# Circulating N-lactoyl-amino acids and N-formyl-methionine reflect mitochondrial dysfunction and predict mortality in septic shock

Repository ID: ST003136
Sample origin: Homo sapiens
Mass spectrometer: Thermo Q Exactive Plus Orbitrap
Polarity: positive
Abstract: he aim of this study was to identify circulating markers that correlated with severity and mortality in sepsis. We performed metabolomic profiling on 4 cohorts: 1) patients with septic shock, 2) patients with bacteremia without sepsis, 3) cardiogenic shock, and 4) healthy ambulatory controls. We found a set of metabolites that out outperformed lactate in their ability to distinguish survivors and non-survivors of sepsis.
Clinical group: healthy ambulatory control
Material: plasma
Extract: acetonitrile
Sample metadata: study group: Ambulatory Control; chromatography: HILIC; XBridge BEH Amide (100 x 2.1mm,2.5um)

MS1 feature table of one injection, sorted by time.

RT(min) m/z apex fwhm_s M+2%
3.60 130.159 5.6e4 55 -
3.60 95.086 5.0e4 31 -
3.60 192.069 4.9e4 15 -
3.60 83.049 4.2e4 21 -
3.63 342.044 9.3e5 19 -
3.63 118.122 5.5e5 29 -
3.63 509.335 2.8e5 5 -
3.63 245.149 1.7e5 6 -
3.63 232.043 1.3e5 20 -
3.63 185.067 1.1e5 10 -
3.63 723.051 4.4e4 22 -
3.63 557.052 3.4e4 10 -
3.63 418.553 3.3e4 20 -
3.63 196.067 3.2e4 16 -
3.65 179.040 7.5e5 20 -
3.65 160.076 5.9e5 6 -
3.65 287.044 3.7e5 20 -
3.65 552.059 2.5e5 26 -
3.65 181.037 2.4e5 20 -
3.65 219.076 2.3e5 19 -
3.65 553.058 2.1e5 15 -
3.65 285.005 2.1e5 7 -
3.65 283.007 2.0e5 7 -
3.65 432.310 2.0e5 5 -
3.65 478.197 1.8e5 10 -
3.65 79.228 1.6e5 20 -
3.65 339.047 1.4e5 19 -
3.65 79.450 1.3e5 20 -
3.65 177.102 1.1e5 5 -
3.65 230.046 1.1e5 24 -
3.65 547.304 9.1e4 5 -
3.65 341.044 8.3e4 19 -
3.65 112.087 8.1e4 12 -
3.65 234.040 7.6e4 20 -
3.65 337.050 7.1e4 15 -
3.65 265.981 6.0e4 7 -
3.65 78.784 5.9e4 24 -
3.65 419.551 5.6e4 9 -
3.65 562.297 4.2e4 7 -
3.65 231.170 4.2e4 5 -
